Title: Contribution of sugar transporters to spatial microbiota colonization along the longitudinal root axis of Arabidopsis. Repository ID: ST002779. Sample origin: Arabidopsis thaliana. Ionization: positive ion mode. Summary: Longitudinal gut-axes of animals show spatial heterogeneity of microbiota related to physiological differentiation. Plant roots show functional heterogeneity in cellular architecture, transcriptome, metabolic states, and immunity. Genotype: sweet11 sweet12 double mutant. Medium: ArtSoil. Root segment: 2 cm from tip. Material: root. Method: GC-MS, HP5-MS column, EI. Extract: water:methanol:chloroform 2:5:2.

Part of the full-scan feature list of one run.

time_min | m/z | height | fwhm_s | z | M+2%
7.16 | 98.0 | 3.2e3 | 2 | - | -
7.20 | 116.0 | 4.1e3 | 2 | - | -
7.20 | 71.1 | 1.7e4 | 2 | - | -
7.20 | 101.0 | 7.6e3 | 2 | - | -
7.20 | 129.0 | 5.0e3 | 1 | - | -
7.20 | 173.0 | 3.5e3 | 2 | - | -
7.20 | 160.0 | 2.4e3 | 1 | - | -
7.21 | 111.0 | 3.8e3 | 2 | - | -
7.25 | 234.0 | 2.6e3 | 1 | - | -
7.25 | 137.0 | 3.6e3 | 2 | - | -
7.27 | 129.0 | 3.5e3 | 2 | - | -
7.27 | 146.1 | 7.1e3 | 2 | - | -
7.27 | 188.1 | 7.0e3 | 2 | 1 | 8
7.27 | 170.1 | 4.4e3 | 2 | - | -
7.27 | 171.0 | 2.9e3 | 2 | - | -
7.28 | 165.0 | 2.5e3 | 2 | 1 | -
7.28 | 152.0 | 5.0e3 | 2 | 1 | 15
7.28 | 167.0 | 1.9e3 | 2 | - | -
7.29 | 355.1 | 6.7e3 | 1 | - | -
7.29 | 267.0 | 5.5e3 | 2 | 1 | 19
7.29 | 356.0 | 2.8e3 | 1 | - | -
7.29 | 140.0 | 2.7e3 | 1 | - | -
7.33 | 191.0 | 3.2e3 | 2 | 1 | -
7.34 | 116.0 | 2.7e3 | 2 | - | -
7.37 | 201.1 | 2.0e3 | 2 | - | -
7.39 | 187.1 | 1.7e4 | 1 | 1 | -
7.39 | 117.0 | 9.5e3 | 2 | - | -
7.39 | 132.0 | 4.3e3 | 2 | - | -
7.39 | 129.0 | 2.5e3 | 3 | - | -
7.40 | 128.1 | 1.3e4 | 1 | - | -
7.42 | 355.1 | 3.5e3 | 2 | - | -
7.42 | 267.0 | 3.2e3 | 1 | - | -
7.43 | 159.0 | 3.8e3 | 1 | - | -
7.43 | 115.0 | 3.4e3 | 2 | - | -
7.44 | 216.1 | 9.2e3 | 2 | 1 | 10
7.44 | 188.1 | 8.6e3 | 1 | 1 | 10
7.44 | 114.0 | 4.2e3 | 2 | - | -
7.46 | 179.1 | 3.6e3 | 2 | - | -
7.46 | 150.0 | 3.2e3 | 2 | - | -
7.46 | 104.0 | 2.5e3 | 2 | - | -
7.46 | 136.0 | 2.3e3 | 2 | - | -
7.46 | 106.0 | 9.4e3 | 2 | - | -
7.46 | 195.1 | 8.0e3 | 1 | 1 | 6
7.46 | 178.0 | 4.9e3 | 1 | - | -
7.46 | 82.5 | 4.4e3 | 2 | - | -
7.51 | 89.0 | 3.4e3 | 2 | - | -
7.51 | 189.0 | 2.7e3 | 2 | - | -
7.51 | 172.0 | 2.6e3 | 2 | - | -
7.52 | 207.0 | 1.2e4 | 2 | 1 | 13
7.52 | 265.0 | 1.2e4 | 2 | 1 | 25
7.52 | 249.0 | 6.7e3 | 2 | 1 | -
7.52 | 146.1 | 6.2e3 | 2 | - | -
7.52 | 191.0 | 3.7e3 | 2 | - | -
7.52 | 170.0 | 3.6e3 | 1 | - | -
7.52 | 204.9 | 1.9e3 | 1 | - | -
7.52 | 192.9 | 1.9e3 | 2 | - | -
7.52 | 187.1 | 4.5e3 | 2 | - | -
7.52 | 188.1 | 3.5e3 | 2 | - | -
7.52 | 250.9 | 2.5e3 | 2 | 1 | -
7.54 | 117.0 | 4.7e3 | 4 | - | -
7.55 | 97.1 | 4.5e3 | 2 | - | -
7.55 | 109.0 | 3.2e3 | 2 | - | -
7.55 | 68.1 | 2.9e3 | 2 | - | -
7.55 | 82.0 | 2.6e3 | 2 | - | -
7.55 | 99.1 | 2.0e3 | 2 | - | -
7.56 | 113.0 | 2.1e3 | 2 | - | -
7.56 | 133.0 | 1.8e4 | 2 | - | -
7.56 | 211.0 | 1.4e4 | 1 | 1 | 11
7.56 | 195.0 | 7.4e3 | 1 | 1 | 16
7.56 | 98.0 | 5.7e3 | 1 | - | -
7.56 | 89.0 | 3.9e3 | 2 | - | -
7.56 | 119.0 | 3.2e3 | 2 | - | -
7.56 | 137.0 | 2.9e3 | 2 | 1 | 17
7.56 | 180.9 | 2.0e3 | 2 | 1 | 27
7.56 | 256.1 | 1.3e4 | 1 | 1 | 11
7.56 | 135.0 | 8.6e3 | 2 | - | -
7.56 | 225.0 | 2.1e3 | 1 | - | -
7.56 | 129.1 | 2.0e3 | 1 | - | -
7.59 | 168.0 | 2.0e3 | 1 | - | -
7.59 | 166.0 | 2.4e3 | 1 | - | -
7.60 | 151.0 | 3.3e3 | 2 | - | -
7.64 | 185.0 | 2.3e3 | 3 | - | -
7.67 | 188.0 | 2.5e3 | 2 | - | -
7.67 | 176.1 | 1.7e4 | 1 | 1 | 11
7.67 | 104.0 | 1.5e4 | 2 | - | -
7.67 | 99.0 | 1.3e4 | 1 | - | -
7.67 | 100.0 | 1.2e4 | 2 | - | -
7.67 | 171.1 | 1.1e4 | 1 | - | -
7.67 | 162.0 | 9.5e3 | 1 | - | -
7.67 | 105.0 | 7.8e3 | 2 | - | -
7.67 | 88.1 | 6.9e3 | 2 | - | -
7.67 | 218.1 | 6.4e3 | 1 | 1 | 11
7.67 | 117.0 | 6.2e3 | 2 | - | -
7.67 | 61.0 | 5.5e3 | 2 | - | -
7.67 | 189.1 | 4.9e3 | 1 | - | -
7.67 | 70.0 | 4.7e3 | 2 | - | -
7.67 | 87.0 | 3.9e3 | 2 | - | -
7.67 | 80.3 | 3.5e3 | 2 | - | -
7.67 | 204.1 | 3.3e3 | 1 | - | -
7.67 | 173.0 | 2.9e3 | 2 | - | -
7.67 | 85.0 | 2.8e3 | 2 | - | -
7.67 | 190.1 | 2.6e3 | 1 | - | -
7.67 | 84.0 | 2.5e3 | 2 | - | -
7.67 | 174.0 | 2.4e3 | 1 | - | -
7.67 | 163.0 | 2.4e3 | 1 | - | -
7.67 | 113.0 | 2.0e3 | 2 | - | -
7.68 | 101.1 | 1.1e4 | 2 | - | -
7.68 | 116.0 | 9.5e3 | 1 | - | -
7.68 | 115.0 | 4.0e3 | 2 | - | -
7.68 | 172.0 | 3.3e3 | 2 | - | -
7.68 | 157.0 | 2.7e3 | 2 | - | -
7.69 | 225.0 | 6.0e3 | 1 | 1 | -
7.69 | 227.0 | 4.2e3 | 1 | 1 | -
7.69 | 237.0 | 4.0e3 | 1 | 1 | -
7.69 | 253.0 | 1.3e4 | 1 | 1 | 11
7.71 | 188.1 | 6.6e3 | 1 | 1 | -
7.71 | 172.0 | 3.0e3 | 1 | - | -
7.71 | 231.1 | 2.6e3 | 1 | 1 | 10
7.72 | 216.1 | 6.3e3 | 2 | - | -
7.73 | 101.0 | 2.0e3 | 1 | - | -
7.73 | 210.0 | 2.0e3 | 2 | - | -
7.73 | 85.1 | 4.0e3 | 2 | - | -
7.73 | 71.1 | 5.6e3 | 2 | - | -
7.77 | 140.0 | 3.4e3 | 3 | - | -
7.77 | 126.0 | 1.6e4 | 3 | - | -
7.77 | 139.0 | 1.0e4 | 3 | - | -
7.80 | 143.0 | 2.8e3 | 3 | - | -
7.81 | 112.0 | 8.0e3 | 2 | - | -
7.81 | 181.0 | 5.9e3 | 2 | 1 | -
7.81 | 82.0 | 2.1e3 | 2 | - | -
7.82 | 169.1 | 5.4e3 | 2 | 1 | -
7.86 | 89.0 | 2.5e3 | 2 | - | -
7.90 | 95.0 | 2.5e3 | 4 | - | -
7.92 | 63.0 | 3.8e3 | 2 | - | -
7.92 | 86.0 | 2.3e3 | 2 | - | -
7.92 | 72.1 | 1.0e4 | 2 | - | -
7.92 | 118.0 | 6.1e3 | 2 | - | -
7.92 | 91.0 | 4.4e3 | 2 | - | -
7.92 | 108.0 | 3.8e3 | 2 | - | -
7.92 | 88.0 | 2.5e3 | 2 | - | -
7.93 | 285.1 | 9.5e3 | 1 | 1 | 8
7.93 | 143.0 | 3.1e3 | 2 | - | -
7.93 | 195.0 | 2.0e3 | 1 | 1 | -
7.93 | 198.0 | 1.9e3 | 2 | - | -
7.93 | 215.1 | 8.4e3 | 1 | 1 | 9
7.93 | 116.0 | 4.6e3 | 2 | - | -
7.93 | 83.1 | 3.4e3 | 2 | - | -
7.93 | 132.0 | 6.8e3 | 2 | - | -
7.96 | 370.1 | 4.0e3 | 2 | - | -
7.96 | 371.1 | 2.4e3 | 1 | 1 | -
7.96 | 369.1 | 9.4e3 | 2 | - | -
7.96 | 282.0 | 9.1e3 | 1 | - | -
7.96 | 283.0 | 5.4e3 | 2 | 1 | -
7.96 | 265.0 | 3.0e3 | 1 | - | -
7.96 | 248.9 | 1.9e3 | 2 | 1 | -
7.98 | 156.0 | 1.3e4 | 2 | 1 | -
7.99 | 100.1 | 1.5e4 | 2 | - | -
7.99 | 101.0 | 4.5e3 | 2 | - | -
7.99 | 129.1 | 3.2e3 | 2 | - | -
7.99 | 119.0 | 2.2e3 | 2 | - | -
7.99 | 101.9 | 1.9e3 | 2 | - | -
7.99 | 117.0 | 1.3e4 | 2 | - | -
7.99 | 133.0 | 7.3e3 | 2 | - | -
7.99 | 246.1 | 5.7e3 | 1 | 1 | 11
7.99 | 128.0 | 5.2e3 | 2 | - | -
7.99 | 142.1 | 3.1e3 | 1 | - | -
7.99 | 86.0 | 2.6e3 | 2 | - | -
7.99 | 114.0 | 2.1e3 | 2 | - | -
8.00 | 89.0 | 2.1e3 | 2 | - | -
8.03 | 169.0 | 1.5e4 | 2 | - | -
8.03 | 170.0 | 3.3e3 | 2 | - | -
8.03 | 189.0 | 2.4e3 | 1 | - | -
8.03 | 193.1 | 4.9e3 | 1 | 1 | 9
8.04 | 87.0 | 3.0e3 | 2 | - | -
8.08 | 98.0 | 1.9e3 | 2 | - | -
8.08 | 97.0 | 2.5e3 | 2 | - | -
8.09 | 227.1 | 6.8e3 | 2 | 1 | 13
8.09 | 217.0 | 3.2e3 | 1 | 1 | 13
8.10 | 210.9 | 2.9e3 | 1 | - | -
8.11 | 159.1 | 2.7e3 | 1 | - | -
8.12 | 111.0 | 2.5e3 | 2 | - | -
8.15 | 180.0 | 4.5e3 | 2 | 1 | 8
8.15 | 379.1 | 2.8e3 | 2 | 1 | -
8.15 | 322.0 | 1.9e3 | 2 | 1 | -
8.16 | 207.0 | 1.0e4 | 2 | 1 | -
8.16 | 265.0 | 7.7e3 | 1 | 1 | 29
8.16 | 248.9 | 4.8e3 | 2 | - | -
8.16 | 128.0 | 2.6e3 | 2 | - | -
8.18 | 133.0 | 5.8e3 | 3 | - | -
8.18 | 135.0 | 4.4e3 | 3 | - | -
8.18 | 116.0 | 2.2e3 | 2 | - | -
8.18 | 146.1 | 1.3e4 | 2 | - | -
8.18 | 74.1 | 1.0e4 | 3 | - | -
8.18 | 100.0 | 8.5e3 | 2 | - | -
8.18 | 87.0 | 6.4e3 | 2 | - | -
8.18 | 132.0 | 5.9e3 | 2 | - | -
8.18 | 204.1 | 4.8e3 | 2 | - | -
8.18 | 115.0 | 3.1e3 | 3 | - | -
8.18 | 114.0 | 2.8e3 | 2 | - | -
8.18 | 150.0 | 2.7e3 | 3 | - | -
